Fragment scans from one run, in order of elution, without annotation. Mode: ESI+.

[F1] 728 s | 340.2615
74.109: 100
278.079: 5
280.311: 12
295.106: 26
298.054: 8
298.965: 5
304.099: 9
323.251: 20
325.159: 7

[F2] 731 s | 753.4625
211.068: 11
267.070: 100
632.481: 5
692.643: 6
697.590: 8
735.440: 9
736.535: 77

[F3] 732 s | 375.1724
263.047: 49
319.110: 100
375.173: 54

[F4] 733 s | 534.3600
375.178: 13
376.176: 75
377.179: 100
431.229: 4
432.238: 50
433.241: 100
488.300: 7
489.304: 39
534.361: 5

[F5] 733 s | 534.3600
432.244: 14
433.261: 20
488.336: 46
489.286: 100
489.974: 5

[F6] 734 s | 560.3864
262.099: 4
335.138: 5
372.198: 4
388.412: 6
397.369: 8
402.164: 4
431.130: 16
431.950: 6
456.378: 5
479.373: 5
487.325: 100
488.327: 9
496.851: 5
497.598: 22
500.394: 15
502.283: 9
514.288: 7
515.325: 35
516.178: 6
524.238: 6
542.178: 36
543.416: 19

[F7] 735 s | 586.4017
431.282: 15
435.372: 8
487.356: 100
488.229: 8
505.595: 5
526.401: 9
541.455: 5
545.257: 9
568.398: 8
569.414: 37

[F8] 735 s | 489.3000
263.044: 6
264.050: 11
265.051: 6
319.110: 15
320.113: 50
321.116: 45
375.174: 9
376.176: 67
377.179: 100

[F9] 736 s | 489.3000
376.154: 8
377.136: 11
432.264: 30
433.218: 100

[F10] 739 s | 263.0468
151.102: 8
153.202: 14
165.080: 13
181.231: 7
182.878: 4
185.142: 9
189.108: 7
193.235: 5
194.024: 5
221.089: 11
233.095: 10
235.098: 6
244.127: 5
245.211: 100
246.190: 14

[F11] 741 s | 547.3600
362.223: 11
405.311: 6
431.304: 4
441.301: 4
442.316: 11
460.243: 9
487.316: 44
488.384: 17
489.315: 6
501.256: 12
502.297: 100
515.192: 4
529.332: 25
530.498: 17
538.087: 13

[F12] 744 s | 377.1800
263.046: 7
264.050: 27
265.053: 31
319.110: 5
320.113: 40
321.116: 100
377.179: 80

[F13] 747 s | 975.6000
263.006: 11
319.159: 11
320.141: 7
375.157: 17
376.245: 36
377.162: 30
431.449: 16
432.319: 28
433.181: 9
487.375: 78
488.237: 100
489.271: 76
803.364: 5
894.051: 6
916.778: 8
919.124: 11
920.809: 9
945.477: 11
957.757: 4

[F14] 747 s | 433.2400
98.984: 100
208.953: 20
210.950: 30
320.113: 8
321.116: 11
376.176: 11
377.179: 41

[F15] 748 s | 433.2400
320.881: 19
322.890: 14
376.178: 30
377.164: 100
415.174: 5

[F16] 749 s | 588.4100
311.184: 15
341.118: 14
354.193: 12
361.212: 12
395.448: 13
432.348: 16
457.260: 15
477.291: 11
485.385: 15
487.270: 61
488.397: 45
489.442: 40
497.370: 11
501.221: 13
507.379: 15
509.532: 19
511.281: 14
525.433: 25
526.658: 22
527.568: 17
528.462: 30
529.391: 43
530.445: 31
531.286: 58
532.354: 59
543.283: 100
544.488: 18
545.393: 68
546.362: 20
547.300: 34
553.408: 20
559.330: 11
561.329: 19
570.394: 94
571.417: 73
588.417: 74

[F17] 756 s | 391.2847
113.071: 41
148.963: 100
167.020: 18
260.990: 22
279.073: 92
335.108: 9
373.307: 6

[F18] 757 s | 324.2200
107.872: 75
132.142: 100
268.934: 77

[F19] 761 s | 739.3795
209.121: 9
260.070: 7
270.093: 7
304.151: 15
343.286: 11
371.200: 9
395.419: 7
408.431: 8
465.324: 16
507.423: 9
522.447: 8
532.375: 10
539.461: 15
545.285: 10
554.575: 10
575.391: 13
577.331: 11
591.540: 11
603.392: 11
609.791: 10
618.445: 13
622.547: 14
641.457: 37
645.544: 11
654.566: 8
658.670: 8
659.570: 14
663.640: 14
665.499: 13
672.304: 8
681.417: 8
682.876: 7
710.482: 14
721.561: 100
722.287: 12
730.873: 16

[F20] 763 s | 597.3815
163.033: 9
262.013: 11
351.064: 11
355.249: 24
356.186: 18
391.047: 9
409.388: 10
412.444: 12
449.143: 48
450.203: 10
465.495: 12
477.452: 11
478.271: 14
485.140: 9
494.247: 16
500.360: 9
501.144: 10
515.008: 34
516.304: 14
523.398: 14
526.858: 19
531.341: 9
534.391: 20
537.226: 24
539.557: 26
540.627: 13
542.435: 9
549.784: 8
552.239: 28
553.125: 26
554.666: 10
561.549: 28
579.208: 100
580.297: 34
585.787: 9
595.257: 10

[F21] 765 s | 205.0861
121.101: 7
135.027: 14
144.986: 23
146.992: 21
148.933: 26
159.089: 11
163.023: 15
163.927: 100
187.157: 52

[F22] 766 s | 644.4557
195.029: 4
201.205: 8
307.218: 5
395.291: 4
435.432: 13
441.206: 6
459.389: 6
464.293: 5
465.321: 6
481.289: 11
483.218: 6
495.271: 4
523.497: 7
528.176: 5
539.171: 14
540.249: 6
545.592: 6
547.556: 6
554.429: 5
563.228: 13
567.623: 6
581.398: 18
585.370: 5
586.361: 12
587.226: 8
587.992: 7
599.523: 17
609.427: 7
626.389: 37
627.589: 100
634.932: 6

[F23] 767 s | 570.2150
184.078: 5
199.254: 5
293.318: 6
311.326: 10
385.293: 62
449.207: 25
453.437: 5
465.344: 6
483.363: 4
489.348: 12
507.436: 24
524.394: 10
525.392: 26
552.307: 100
553.289: 45

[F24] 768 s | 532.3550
319.110: 4
375.173: 100
431.235: 77
487.298: 27
532.356: 4

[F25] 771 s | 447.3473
85.121: 15
141.056: 61
149.017: 7
165.052: 4
289.125: 100
307.220: 39
342.997: 9
384.292: 11
389.348: 6
391.222: 14
402.266: 6
411.388: 5
429.334: 21
430.156: 20
431.074: 97

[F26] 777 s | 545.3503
159.076: 10
177.153: 8
181.095: 8
248.246: 9
267.056: 7
280.091: 7
308.128: 19
359.376: 9
406.438: 10
414.008: 7
422.255: 13
426.678: 13
432.342: 8
441.035: 31
446.255: 10
447.359: 9
457.285: 27
459.001: 17
464.384: 8
470.206: 11
471.078: 8
482.313: 49
483.853: 13
485.238: 13
485.975: 15
487.026: 11
488.152: 14
492.393: 9
500.373: 52
501.225: 7
502.691: 9
503.901: 8
509.185: 15
527.219: 100
528.247: 40
529.500: 12

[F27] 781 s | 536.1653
147.066: 4
149.045: 64
167.055: 15
221.085: 12
223.064: 8
225.043: 8
239.095: 6
281.051: 72
299.062: 100
326.966: 8
341.018: 9
344.977: 32
359.029: 13
415.037: 16

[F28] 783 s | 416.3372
145.006: 41
219.214: 12
237.181: 22
255.240: 14
269.198: 8
283.279: 6
297.173: 4
335.304: 4
339.269: 81
353.210: 17
357.243: 100
358.129: 4
371.158: 27
398.267: 10
399.333: 6

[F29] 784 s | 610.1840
149.045: 18
167.056: 4
221.084: 28
239.095: 14
266.999: 5
281.051: 15
285.010: 32
299.062: 19
344.977: 6
355.070: 100
400.985: 12
415.037: 9
418.996: 6

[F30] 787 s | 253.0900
121.162: 10
123.074: 4
151.177: 5
165.137: 4
171.131: 5
174.988: 7
192.988: 9
195.028: 33
197.152: 8
207.227: 15
210.990: 57
217.213: 22
221.152: 5
225.263: 5
235.119: 100
236.002: 5

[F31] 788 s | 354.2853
103.072: 100
175.018: 73
309.279: 4
336.237: 8
337.194: 34

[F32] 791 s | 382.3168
103.135: 100
175.121: 40
308.973: 6
319.250: 9
324.260: 4
337.252: 57
340.214: 7
364.207: 28
365.149: 15

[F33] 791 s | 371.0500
116.968: 14
195.036: 100
268.950: 8
310.997: 10
329.008: 12
353.044: 4
371.055: 6

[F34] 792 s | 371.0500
111.039: 4
129.045: 20
146.950: 20
195.037: 20
241.091: 22
259.111: 76
268.212: 4
295.033: 5
308.232: 4
311.189: 13
315.262: 5
325.258: 12
326.334: 8
328.985: 100
353.115: 27
354.262: 10
355.041: 36

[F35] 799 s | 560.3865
193.037: 6
235.284: 5
251.146: 7
321.306: 11
388.303: 10
403.242: 9
424.210: 4
430.229: 6
443.383: 7
471.439: 12
475.199: 4
479.282: 13
484.582: 6
486.255: 4
488.871: 6
497.408: 20
500.072: 6
501.153: 5
507.289: 4
515.394: 100
525.124: 6
530.160: 6
542.447: 35
543.334: 24

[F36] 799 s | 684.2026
149.045: 53
167.055: 11
221.084: 41
223.063: 6
225.043: 41
239.095: 20
267.000: 5
281.051: 12
285.010: 36
299.062: 17
324.984: 5
341.018: 53
342.996: 5
355.070: 30
359.029: 100
400.985: 12
418.992: 4

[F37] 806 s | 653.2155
184.112: 46
282.975: 10
295.182: 10
368.275: 10
385.249: 14
409.269: 10
463.695: 12
467.362: 12
468.536: 37
475.194: 7
479.369: 7
509.128: 8
520.094: 8
525.523: 20
533.006: 8
535.374: 8
539.323: 16
555.477: 12
563.328: 23
566.432: 17
577.431: 31
581.093: 10
589.491: 10
590.303: 26
592.522: 20
596.376: 20
597.385: 24
605.116: 18
608.585: 12
615.379: 8
617.410: 13
618.407: 18
621.574: 10
625.108: 9
635.473: 100
636.703: 11

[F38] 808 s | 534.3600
432.344: 9
433.278: 19
488.382: 18
489.328: 100
516.475: 6

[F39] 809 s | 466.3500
109.126: 14
123.042: 18
131.092: 14
135.148: 18
145.107: 40
147.145: 24
157.150: 13
175.117: 13
179.150: 14
189.131: 18
230.225: 24
245.237: 59
255.242: 19
256.264: 14
261.144: 15
263.206: 15
269.261: 18
369.312: 14
378.077: 17
385.297: 16
388.310: 66
389.376: 56
390.288: 14
403.332: 53
407.284: 53
408.451: 23
409.253: 31
410.224: 93
411.111: 24
420.479: 14
421.388: 78
430.337: 24
434.188: 100
435.179: 21
448.311: 88
449.235: 81

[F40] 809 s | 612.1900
149.045: 23
167.055: 7
221.084: 35
222.085: 8
223.052: 6
223.081: 14
239.096: 13
240.095: 6
241.093: 10
268.996: 5
279.116: 12
281.051: 9
283.048: 9
285.010: 29
286.011: 15
287.007: 26
299.062: 13
300.064: 7
301.058: 10
355.070: 62
356.071: 38
357.068: 100
400.982: 4
401.985: 5
402.985: 12
417.039: 10
420.994: 8
539.098: 5

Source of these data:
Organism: Mus musculus
MS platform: LTQ Orbitrap Velos
Run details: method: lipidomics LC-MS/MS positive mode, LTQ Orbitrap Velos; time: 4 days; material: lung
Study: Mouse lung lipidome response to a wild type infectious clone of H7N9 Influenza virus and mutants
